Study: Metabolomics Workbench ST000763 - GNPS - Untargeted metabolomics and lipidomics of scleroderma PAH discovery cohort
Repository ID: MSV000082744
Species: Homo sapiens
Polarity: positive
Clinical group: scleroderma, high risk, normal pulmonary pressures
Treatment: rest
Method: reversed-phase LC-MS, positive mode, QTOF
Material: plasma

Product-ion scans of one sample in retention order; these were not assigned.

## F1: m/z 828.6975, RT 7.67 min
184.0737 59
185.0751 9
198.0889 4
264.2620 8
629.6120 12
630.5851 8
630.6146 19
645.5013 8
647.6178 6
648.6172 25
666.6423 22
768.5250 17
770.6137 12
810.6725 100

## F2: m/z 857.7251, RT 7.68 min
184.0723 17
758.5483 3
758.5833 5
774.5187 1
774.5737 1
784.5754 2
799.6620 100
813.6847 8
857.7355 5

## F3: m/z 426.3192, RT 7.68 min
100.1129 2
118.9221 3
136.9261 2
162.9475 13
180.9672 1
184.0719 3
222.0210 6
264.2718 14
294.1989 2
307.2086 2
396.7816 1
404.3213 3
417.3142 13
426.3192 100

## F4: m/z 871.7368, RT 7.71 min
184.0727 16
813.6848 100
871.7368 15

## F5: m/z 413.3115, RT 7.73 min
86.0981 2
100.1142 2
102.1325 1
118.9234 2
162.9456 12
184.0754 3
189.0107 1
222.0176 7
236.2396 2
264.2671 6
301.1344 5
378.3017 2
404.3060 31
413.3151 100

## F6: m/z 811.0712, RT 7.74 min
146.9815 2
184.0741 31
587.5964 5
626.5840 11
627.5920 66
750.5843 11
751.5798 100
787.6581 3
792.6757 3
808.5713 4

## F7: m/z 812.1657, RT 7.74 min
184.0729 83
626.5856 11
628.5948 7
652.6029 10
750.5742 16
751.5812 16
752.5803 10
776.5988 20
777.5992 14
787.6725 75
788.6735 52
809.6491 100
810.6552 85
812.1628 73

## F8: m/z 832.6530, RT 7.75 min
184.0728 6
389.3070 1
612.6082 2
630.6205 3
649.5107 2
652.6356 1
670.6416 2
691.6055 4
773.5165 2
773.5911 1
774.6354 33
803.1230 3
830.0009 1
832.6601 100

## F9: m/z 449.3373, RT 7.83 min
59.0622 100
84.0750 5
86.0955 5
350.3337 11
350.3508 8
407.2275 3
410.3242 39
418.8242 9
419.3278 85

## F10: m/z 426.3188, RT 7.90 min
86.0948 2
100.1123 6
136.9292 2
162.9462 13
184.0781 3
222.0251 4
262.2549 9
264.2690 3
288.9421 1
307.2134 1
336.8663 1
381.1787 1
417.3121 20
426.3200 100

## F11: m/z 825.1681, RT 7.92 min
184.0736 100
185.0779 4
640.5970 4
641.6091 19
652.5994 10
653.6053 11
765.5956 23
776.5919 12
777.5970 7
812.6797 5
813.6823 45
814.6901 51
815.6896 7
825.1698 38

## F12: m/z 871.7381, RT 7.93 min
184.0730 15
811.6610 3
812.5680 1
813.6854 100
871.7363 16

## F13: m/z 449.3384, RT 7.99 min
59.0623 55
162.9486 3
222.0171 3
350.3355 5
350.3529 7
366.1936 6
410.3282 6
411.3052 1
419.3041 8
420.3301 12
428.8176 5
449.3373 100

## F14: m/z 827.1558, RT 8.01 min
184.0733 25
600.6149 2
601.6248 1
618.6279 2
619.6214 2
630.6110 1
631.6141 1
643.6157 3
767.6031 5
797.6164 5
823.6643 1
824.6660 2
824.6919 1
827.1561 100

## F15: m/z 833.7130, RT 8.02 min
184.0736 16
185.0767 1
644.6390 1
650.5291 1
650.5865 1
774.5225 1
774.5884 3
774.6274 1
775.6277 1
804.1296 1
833.7051 100

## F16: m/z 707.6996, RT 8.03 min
88.1144 18
184.0789 3
185.0794 3
250.2576 4
262.2518 15
278.2861 10
572.5723 3
584.5783 10
590.5911 41
602.5822 62
608.5970 16
620.5977 21
630.5317 4
707.6979 100

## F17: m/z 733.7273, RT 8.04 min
88.1137 21
184.0725 16
185.0777 3
250.2446 2
262.2515 13
264.2652 4
280.2574 2
282.2740 1
602.5963 3
610.5940 9
628.6044 96
646.6168 40
673.5234 2
733.7163 100

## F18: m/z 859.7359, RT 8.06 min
184.0737 16
760.5905 1
801.6833 100
823.6790 1
859.7345 26

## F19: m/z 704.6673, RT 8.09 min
59.0629 12
184.0739 9
185.0753 1
264.2684 1
335.2227 1
336.2319 1
369.3525 1
370.3599 1
605.6057 1
628.6061 3
646.6094 1
686.5743 1
702.4218 1
704.6660 100

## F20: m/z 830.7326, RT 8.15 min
184.0729 33
185.0764 5
264.2690 5
265.2739 5
630.6171 4
631.6196 6
632.6245 25
649.6325 8
650.6346 32
668.6550 12
772.6060 4
812.6877 100
823.6670 18
824.6687 4

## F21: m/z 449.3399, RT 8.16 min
59.0627 59
84.0823 1
207.0861 2
350.3422 11
366.1825 2
366.2050 3
366.2182 2
407.2458 1
410.3316 2
419.3128 3
419.3368 3
420.3162 2
428.8170 5
449.3379 100

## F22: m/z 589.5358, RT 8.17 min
59.0633 38
100.1112 2
121.1030 3
147.1170 2
161.1331 3
175.1480 2
189.1641 3
203.1203 3
243.2123 2
369.3535 45
370.3540 100
571.4272 2
571.5403 2
572.4787 13

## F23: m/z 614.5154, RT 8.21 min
83.0873 3
100.1117 20
252.9837 3
281.0240 4
313.2755 7
327.2963 2
341.3064 5
549.3254 3
563.3465 7
579.3801 5
579.4998 3
579.5385 11
597.4529 3
614.5184 100

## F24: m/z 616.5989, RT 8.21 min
100.1130 2
101.1086 1
250.2526 16
262.2510 11
264.2633 3
264.2782 1
268.2660 5
278.2855 1
280.2704 1
282.2765 1
581.5436 4
581.5759 2
598.5941 10
616.6053 100

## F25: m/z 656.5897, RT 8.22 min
281.0140 10
309.0479 80
327.0586 5
337.0777 37
579.3282 10
579.3477 31
583.2654 3
591.3652 100
591.4011 5
621.4301 45
638.4442 4
639.3022 7
639.4076 11
639.4361 25

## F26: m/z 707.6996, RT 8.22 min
184.0690 7
236.2383 18
250.2526 3
254.2473 4
560.5623 1
560.5974 2
572.5729 3
590.5875 100
608.5499 8
608.6016 29
630.5449 7
649.6302 2
707.6893 46

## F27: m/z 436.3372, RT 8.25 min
71.0872 1
84.0815 8
87.0509 5
113.1345 16
149.0223 58
167.0334 37
353.1780 3
391.2855 39
436.3426 100

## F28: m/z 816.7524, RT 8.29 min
86.0978 2
124.9999 5
184.0727 100
185.0760 40
758.5685 4
798.6948 20
814.0912 9

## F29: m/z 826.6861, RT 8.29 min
184.0738 35
654.6168 10
767.6135 2
768.5917 3
778.6065 25
797.6757 1
815.6993 100
816.6917 3

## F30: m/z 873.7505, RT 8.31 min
184.0732 15
786.6016 1
797.6942 1
815.7011 100
873.7522 21

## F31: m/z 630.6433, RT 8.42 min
100.1124 2
252.2684 10
264.2687 100
282.2789 16
600.6096 6
612.6054 30

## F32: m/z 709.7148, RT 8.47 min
59.0634 12
88.1139 22
236.2382 9
594.5050 14
604.6035 49
608.3968 9
610.6185 4
618.6314 5
622.6099 24
632.6306 10
650.6455 5
664.4620 12
692.5251 11
709.7104 100

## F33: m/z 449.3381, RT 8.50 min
59.0631 62
59.0841 2
109.1018 1
350.3484 4
366.1785 1
366.2447 5
410.3238 13
419.3184 4
419.3357 6
428.8401 4
449.3435 100

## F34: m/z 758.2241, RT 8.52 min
184.0723 32
221.0872 3
281.0518 13
282.2826 2
326.9637 2
341.0162 6
355.0738 5
361.2704 2
362.2776 2
415.0355 7
429.0889 7
503.1096 10
741.5256 5
758.2218 100

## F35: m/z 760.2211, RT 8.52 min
184.0725 52
185.0793 2
221.0882 2
281.0508 9
282.0533 4
283.0490 4
343.0204 3
355.0700 3
357.0723 2
417.0254 3
431.0982 2
503.1158 3
505.1059 13
760.2180 100

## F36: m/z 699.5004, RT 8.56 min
100.1125 7
101.1161 2
221.0814 2
282.2763 2
283.2813 2
295.1055 2
296.1031 2
369.3506 15
370.3594 19
579.5336 19
601.5192 17
664.5654 4
681.6591 2
699.4921 100

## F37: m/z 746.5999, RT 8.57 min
184.0741 8
205.1953 1
317.2059 1
325.2130 1
343.2270 1
369.3548 24
605.5368 1
686.5587 12
688.6227 2
693.5317 1
711.5593 1
711.5825 1
729.5380 2
746.5904 100

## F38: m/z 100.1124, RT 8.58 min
53.0413 4
54.8914 1
55.0578 100
83.0875 73
100.1141 62

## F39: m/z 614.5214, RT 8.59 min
100.1130 28
266.9972 2
281.0173 6
313.2762 3
341.3069 1
429.2347 2
549.3156 2
551.3104 2
563.3539 8
579.3499 4
579.3829 6
579.5262 9
579.5554 2
614.5162 100

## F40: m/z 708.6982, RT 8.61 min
59.0620 7
59.0680 3
385.3436 6
551.3427 3
593.5163 3
607.4022 12
621.6322 6
645.6105 5
645.6449 20
663.4485 18
663.6456 7
663.6707 5
691.4921 10
708.6971 100

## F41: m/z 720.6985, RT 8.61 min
59.0631 8
184.0729 5
317.2103 3
335.2192 2
369.3554 16
579.5334 29
601.6191 2
619.6246 13
621.6208 2
621.6410 2
662.6528 2
703.5577 3
703.5738 3
720.7002 100

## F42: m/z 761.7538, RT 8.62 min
184.0726 33
185.0757 6
264.2679 10
278.2840 5
282.2784 2
310.3099 2
626.6267 8
644.6349 100
660.6244 2
662.6461 39
703.5604 2
744.5416 2
761.7553 32

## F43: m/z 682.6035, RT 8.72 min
383.3173 16
409.3352 15
411.3504 4
437.3622 12
439.3748 5
465.3921 13
467.4135 4
493.4272 9
495.4412 4
521.4546 10
549.4870 8
664.6628 26
665.4599 4
682.5954 100

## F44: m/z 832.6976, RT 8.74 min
184.0735 50
185.0746 8
397.3826 100
401.2915 7
521.4555 6
533.4208 4
535.4269 4
559.4355 7
587.4604 6
649.5174 24
772.6074 6
773.5083 31
797.6776 9
815.6747 17

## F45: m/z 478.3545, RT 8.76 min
88.0766 11
88.1132 100
427.8263 1

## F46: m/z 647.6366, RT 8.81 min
332.3201 7
360.3539 8
612.5977 100
629.5283 1
630.6042 2
647.6374 17

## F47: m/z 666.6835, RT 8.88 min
59.0636 4
184.0748 2
264.2659 2
278.2856 2
279.2840 4
280.2974 2
369.3524 52
566.5538 2
630.6495 7
631.5317 5
631.5779 4
648.6193 6
648.6656 37
666.6780 100

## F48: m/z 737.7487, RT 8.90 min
59.0629 2
88.1134 23
264.2704 8
282.2807 1
432.2861 2
579.5349 3
614.6245 3
620.6340 2
632.6355 45
638.6429 8
650.6453 19
702.5811 6
720.5973 2
737.7499 100

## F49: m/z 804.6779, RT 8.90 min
88.1131 1
100.1129 1
184.0728 13
413.2657 2
414.2690 2
493.4306 1
547.4709 1
573.4875 1
601.5166 2
621.4833 2
745.4785 3
804.6870 100

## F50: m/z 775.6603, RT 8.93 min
59.0632 3
184.0722 10
262.2516 10
264.2724 2
290.2850 6
445.1994 2
463.2164 2
640.6205 2
640.6552 3
658.6483 100
674.6428 4
676.6614 35
715.4221 2
715.4570 24

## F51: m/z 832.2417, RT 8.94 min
184.0720 4
185.0742 1
221.0852 4
281.0515 6
341.0163 3
355.0694 19
415.0378 2
429.0889 4
503.1109 3
577.1219 2
649.5153 1
773.5157 1
815.2316 2
832.2386 100

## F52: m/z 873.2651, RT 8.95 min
59.0625 5
59.0747 1
184.0734 13
575.5005 3
599.4998 3
760.2293 2
785.5727 3
786.5729 3
786.6030 15
814.5812 2
837.7165 1
852.6687 1
855.7357 1
873.2659 100

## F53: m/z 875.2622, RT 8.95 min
59.0634 3
184.0747 9
574.4810 3
575.5004 5
577.5228 8
601.5254 8
674.6494 7
787.5989 11
787.6379 6
788.5948 7
788.6169 10
815.4778 3
857.7104 3
875.2650 100

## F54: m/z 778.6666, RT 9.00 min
100.1116 3
209.0100 2
221.0468 9
461.2914 3
473.3290 13
489.3207 2
661.6702 2
679.6758 3
713.5791 3
725.6083 6
731.5803 2
743.6235 49
761.6335 6
778.6639 100

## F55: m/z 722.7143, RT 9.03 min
59.0626 10
369.3496 1
423.3463 1
425.3578 1
463.3783 1
521.4545 1
561.4884 1
605.6424 1
607.5678 1
622.6483 1
623.6540 10
646.6473 3
722.7132 100

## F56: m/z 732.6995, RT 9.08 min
88.1128 13
184.0730 9
185.0777 1
369.3535 3
370.3565 5
371.3572 3
393.3594 1
463.3890 1
645.5981 2
697.5786 2
697.6084 1
732.6953 100

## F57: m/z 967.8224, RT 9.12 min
184.0726 12
685.5644 2
711.5729 1
880.7148 5
932.7838 1
967.8181 100

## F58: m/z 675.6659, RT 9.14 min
281.2852 2
360.3520 33
638.5880 2
640.6278 100
641.6875 2
642.0884 2
642.2838 5
642.6665 15
658.6392 6
675.6656 9

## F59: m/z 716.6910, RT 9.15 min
59.0629 26
575.5074 1
680.6218 2
716.6924 100

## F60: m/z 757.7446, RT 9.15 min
55.0573 2
83.0866 5
100.1128 73
337.2412 2
338.2464 2
697.5901 9
755.3302 2
757.7430 100
